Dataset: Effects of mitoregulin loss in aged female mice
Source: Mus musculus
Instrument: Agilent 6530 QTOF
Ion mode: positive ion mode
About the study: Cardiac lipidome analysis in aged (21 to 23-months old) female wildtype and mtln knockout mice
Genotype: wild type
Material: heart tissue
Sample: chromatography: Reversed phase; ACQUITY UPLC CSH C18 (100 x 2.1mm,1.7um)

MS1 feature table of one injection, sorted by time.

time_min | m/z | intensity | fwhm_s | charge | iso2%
6.83 | 1636.121 | 1.2e4 | 6 | 1 | -
6.83 | 582.473 | 9.8e3 | 5 | 1 | -
6.83 | 1634.614 | 4.1e3 | 4 | 1 | -
6.83 | 1626.129 | 2.9e3 | 9 | 1 | -
6.83 | 1221.845 | 2.4e3 | 5 | - | -
6.83 | 1210.811 | 2.4e3 | 6 | - | -
6.83 | 1626.625 | 1.9e3 | 6 | 2 | -
6.84 | 778.573 | 1.6e4 | 9 | 1 | -
6.84 | 1636.629 | 7.4e3 | 5 | 2 | -
6.84 | 1604.107 | 5.0e3 | 6 | 1 | 63
6.84 | 1535.148 | 4.4e3 | 6 | 1 | 51
6.84 | 936.619 | 3.9e3 | 5 | 1 | -
6.84 | 1577.126 | 2.4e3 | 8 | - | -
6.84 | 1584.129 | 2.2e3 | 6 | 1 | -
6.84 | 1225.862 | 1.8e3 | 5 | 2 | -
6.85 | 1231.334 | 5.1e3 | 5 | 2 | -
6.85 | 737.640 | 5.0e3 | 8 | - | -
6.85 | 1647.120 | 3.5e3 | 4 | 2 | -
6.85 | 1652.114 | 3.4e3 | 5 | 2 | -
6.85 | 1223.849 | 2.8e3 | 3 | 2 | -
6.85 | 823.086 | 2.1e3 | 6 | 2 | -
6.85 | 848.604 | 1.9e3 | 6 | - | -
6.86 | 1660.125 | 8.9e3 | 6 | 1 | 75
6.86 | 1244.341 | 6.7e3 | 5 | 2 | -
6.86 | 1663.135 | 4.5e3 | 5 | - | -
6.86 | 1660.627 | 3.8e3 | 4 | 2 | -
6.86 | 1236.347 | 3.0e3 | 5 | 2 | -
6.86 | 1666.611 | 2.8e3 | 4 | - | -
6.86 | 850.600 | 1.9e3 | 6 | - | -
6.86 | 1611.143 | 1.9e3 | 3 | - | -
6.86 | 1663.630 | 1.8e3 | 4 | - | -
6.87 | 844.529 | 1.4e4 | 6 | 1 | 29
6.87 | 812.579 | 8.1e3 | 9 | 1 | -
6.87 | 841.562 | 7.1e3 | 5 | 2 | -
6.87 | 1257.348 | 4.6e3 | 4 | 2 | -
6.87 | 831.072 | 3.7e3 | 6 | - | -
6.87 | 760.623 | 3.1e3 | 4 | - | -
6.87 | 1645.127 | 2.9e3 | 6 | 1 | -
6.87 | 1687.133 | 2.8e3 | 4 | 1 | -
6.87 | 843.581 | 2.7e3 | 5 | - | -
6.87 | 222.113 | 2.5e3 | 5 | - | -
6.87 | 1249.355 | 2.4e3 | 3 | 2 | -
6.87 | 131.161 | 2.3e3 | 6 | - | -
6.87 | 1561.151 | 2.1e3 | 4 | 1 | 59
6.87 | 1270.846 | 1.8e3 | 3 | - | -
6.87 | 1673.631 | 1.7e3 | 3 | - | -
6.89 | 870.542 | 8.9e3 | 5 | 1 | 27
6.89 | 1669.127 | 7.3e3 | 9 | - | -
6.89 | 814.554 | 7.1e3 | 8 | - | -
6.89 | 695.485 | 6.0e3 | 6 | 2 | -
6.89 | 746.514 | 5.8e3 | 8 | 1 | -
6.89 | 224.128 | 4.6e3 | 7 | - | -
6.89 | 725.555 | 3.3e3 | 5 | 1 | -
6.89 | 186.057 | 2.7e3 | 5 | - | -
6.89 | 1675.120 | 2.0e3 | 4 | - | -
6.89 | 1690.128 | 1.8e3 | 4 | - | -
6.89 | 728.524 | 1.7e3 | 4 | - | -
6.89 | 415.211 | 1.6e3 | 5 | - | -
6.89 | 933.705 | 1.6e3 | 4 | - | -
6.89 | 922.555 | 1.6e3 | 3 | - | -
6.90 | 751.583 | 1.7e4 | 6 | - | -
6.90 | 1538.114 | 1.3e4 | 5 | 1 | -
6.90 | 752.576 | 1.1e4 | 6 | 1 | -
6.90 | 118.086 | 8.5e3 | 7 | - | -
6.90 | 698.390 | 6.2e3 | 5 | 1 | 21
6.90 | 787.068 | 5.0e3 | 5 | 1 | -
6.90 | 775.556 | 4.0e3 | 4 | - | -
6.90 | 525.048 | 3.4e3 | 4 | 3 | -
6.90 | 376.298 | 3.4e3 | 5 | 2 | -
6.90 | 824.608 | 2.5e3 | 6 | 1 | 67
6.90 | 194.118 | 2.4e3 | 6 | - | -
6.90 | 283.175 | 2.2e3 | 7 | - | -
6.90 | 344.229 | 2.2e3 | 5 | - | -
6.91 | 130.159 | 2.3e4 | 8 | - | -
6.91 | 818.593 | 9.1e3 | 5 | - | -
6.91 | 754.545 | 8.9e3 | 3 | - | -
6.91 | 195.122 | 7.9e3 | 9 | - | -
6.91 | 609.327 | 6.5e3 | 4 | 1 | -
6.91 | 239.148 | 6.3e3 | 9 | - | -
6.91 | 788.542 | 5.7e3 | 10 | - | -
6.91 | 134.117 | 5.5e3 | 7 | - | -
6.91 | 256.175 | 2.3e3 | 6 | - | -
6.91 | 151.096 | 2.1e3 | 6 | - | -
6.91 | 316.320 | 2.0e3 | 7 | - | -
6.91 | 1610.121 | 2.0e3 | 6 | 1 | -
6.91 | 242.283 | 1.7e3 | 6 | - | -
6.92 | 735.548 | 1.1e4 | 6 | 1 | -
6.92 | 569.333 | 1.1e4 | 6 | - | -
6.92 | 570.334 | 6.5e3 | 5 | 1 | -
6.92 | 1618.124 | 6.2e3 | 4 | 1 | 54
6.92 | 884.618 | 5.4e3 | 5 | 1 | -
6.92 | 1593.085 | 4.5e3 | 2 | 1 | -
6.92 | 368.388 | 3.4e3 | 4 | - | -
6.92 | 338.341 | 1.9e3 | 6 | - | -
6.92 | 882.596 | 1.8e3 | 5 | - | -
6.93 | 1596.108 | 2.3e4 | 14 | 1 | -
6.93 | 1600.073 | 1.1e4 | 4 | 1 | 53
6.93 | 798.587 | 2.6e3 | 6 | 1 | -
6.95 | 627.534 | 1.8e4 | 6 | 1 | 12
6.95 | 1514.114 | 1.2e4 | 7 | 1 | -
6.95 | 787.534 | 1.1e4 | 8 | - | -
6.95 | 1569.092 | 7.5e3 | 6 | - | -
6.95 | 1496.068 | 6.1e3 | 6 | 1 | 57
6.95 | 794.060 | 2.3e3 | 5 | - | -
6.95 | 869.670 | 2.0e3 | 9 | - | -
6.96 | 1651.080 | 2.1e4 | 6 | 1 | 54
6.96 | 883.687 | 3.0e3 | 8 | - | -
6.97 | 766.872 | 1.1e4 | 5 | - | -
6.97 | 851.626 | 8.0e3 | 8 | 1 | 19
6.97 | 1551.048 | 7.2e3 | 6 | 1 | -
6.97 | 1670.128 | 6.1e3 | 9 | 1 | -
6.97 | 560.903 | 3.5e3 | 6 | 2 | -
6.97 | 1120.798 | 2.5e3 | 6 | 1 | -
6.97 | 623.504 | 1.9e3 | 7 | - | -
6.98 | 1550.081 | 1.6e4 | 6 | - | -
6.98 | 840.575 | 1.2e4 | 6 | 1 | 22
6.98 | 866.635 | 8.8e3 | 7 | 1 | 17
6.98 | 865.643 | 6.5e3 | 6 | - | -
6.98 | 798.567 | 2.6e3 | 6 | 1 | -
7.01 | 930.607 | 7.3e3 | 6 | 1 | 20
7.01 | 1642.169 | 4.9e3 | 9 | 1 | -
7.01 | 659.492 | 3.6e3 | 7 | 2 | -
7.01 | 800.577 | 1.6e3 | 14 | - | -
7.01 | 1605.124 | 1.6e3 | 5 | - | -
7.02 | 906.484 | 8.1e3 | 4 | 1 | 50
7.02 | 1487.131 | 2.6e3 | 4 | 1 | -
7.02 | 1469.104 | 1.8e3 | 4 | 1 | -
7.03 | 748.527 | 1.6e4 | 6 | - | -
7.03 | 722.513 | 1.1e4 | 6 | 1 | -
7.03 | 1595.107 | 3.9e3 | 5 | - | -
7.03 | 740.545 | 3.3e3 | 6 | 1 | -
7.03 | 1677.096 | 3.0e3 | 5 | 1 | 59
7.03 | 909.501 | 1.9e3 | 4 | - | -
7.04 | 742.574 | 1.9e4 | 7 | 1 | 14
7.04 | 810.946 | 1.2e4 | 4 | - | -
7.04 | 1576.105 | 9.2e3 | 5 | - | -
7.04 | 736.582 | 4.4e3 | 6 | 1 | -
7.04 | 1620.146 | 3.8e3 | 3 | - | -
7.04 | 1577.070 | 3.6e3 | 3 | - | -
7.04 | 1512.059 | 2.0e3 | 4 | - | -
7.05 | 1513.059 | 6.8e3 | 6 | - | -
7.05 | 877.643 | 6.1e3 | 8 | 1 | 21
7.05 | 754.572 | 4.1e3 | 8 | 1 | -
7.05 | 596.489 | 2.6e3 | 5 | 1 | -
7.05 | 1621.127 | 2.3e3 | 18 | - | -
7.06 | 1602.117 | 1.0e4 | 9 | - | -
7.06 | 863.569 | 6.4e3 | 6 | 1 | -
7.06 | 1495.132 | 2.7e3 | 6 | - | -
7.08 | 880.591 | 2.1e4 | 6 | 1 | 16
7.08 | 1522.088 | 1.4e4 | 8 | 1 | -
7.08 | 774.545 | 8.9e3 | 7 | - | -
7.08 | 700.572 | 6.7e3 | 6 | 1 | -
7.08 | 1603.090 | 6.0e3 | 5 | 1 | -
7.08 | 891.663 | 5.8e3 | 9 | 1 | 26
7.08 | 1490.116 | 1.9e3 | 6 | 1 | 42
7.09 | 1622.127 | 5.9e3 | 19 | - | -
7.10 | 751.555 | 1.1e4 | 6 | - | -
7.11 | 1507.095 | 2.4e4 | 6 | 1 | 45
7.11 | 1624.149 | 9.0e3 | 11 | 1 | -
7.11 | 850.640 | 1.7e3 | 5 | - | -
7.12 | 760.920 | 1.9e4 | 6 | - | -
7.14 | 771.525 | 4.1e3 | 7 | - | -
7.14 | 770.064 | 1.9e3 | 6 | - | -
7.14 | 473.318 | 1.6e3 | 5 | - | -
7.15 | 1538.101 | 2.4e3 | 12 | - | -
7.15 | 845.670 | 2.1e3 | 6 | - | -
7.16 | 619.440 | 1.6e3 | 6 | - | -
7.17 | 1610.144 | 2.1e4 | 7 | 1 | -
7.17 | 624.417 | 4.1e3 | 6 | 1 | -
7.17 | 708.512 | 4.1e3 | 6 | 1 | 57
7.17 | 607.390 | 3.1e3 | 6 | 1 | -
7.17 | 1586.106 | 2.7e3 | 16 | - | -
7.17 | 825.594 | 2.2e3 | 9 | - | -
7.17 | 698.512 | 1.7e3 | 6 | - | -
7.18 | 1530.067 | 8.6e3 | 6 | - | -
7.18 | 724.528 | 8.0e3 | 7 | 1 | 14
7.18 | 1498.079 | 7.3e3 | 5 | 1 | 49
7.18 | 694.496 | 3.8e3 | 6 | 1 | -
7.18 | 383.368 | 2.0e3 | 6 | - | -
7.18 | 800.570 | 1.8e3 | 13 | 2 | -
7.19 | 1604.156 | 2.4e4 | 5 | 1 | 95
7.19 | 838.569 | 1.6e4 | 9 | 1 | -
7.19 | 842.571 | 1.4e4 | 7 | 1 | 20
7.19 | 1636.157 | 7.8e3 | 6 | 1 | 63
7.19 | 1640.158 | 5.0e3 | 6 | 1 | -
7.19 | 1627.149 | 4.5e3 | 7 | 1 | 97
7.19 | 1546.111 | 3.9e3 | 5 | - | -
7.19 | 1633.150 | 3.8e3 | 6 | - | -
7.19 | 731.589 | 2.6e3 | 11 | - | -
7.19 | 383.364 | 2.4e3 | 6 | - | -
7.19 | 659.513 | 2.0e3 | 4 | 1 | -
7.19 | 744.561 | 2.0e3 | 4 | - | -
7.19 | 691.538 | 1.7e3 | 6 | - | -
7.21 | 1569.158 | 2.6e4 | 6 | 1 | 24
7.21 | 1601.162 | 2.2e4 | 11 | 1 | -
7.21 | 1612.154 | 1.4e4 | 10 | 1 | -
7.21 | 788.587 | 1.3e4 | 4 | - | -
7.21 | 1525.101 | 1.1e4 | 6 | 1 | 21
7.21 | 1561.100 | 5.4e3 | 5 | 1 | -
7.21 | 1480.043 | 2.6e3 | 4 | 1 | -
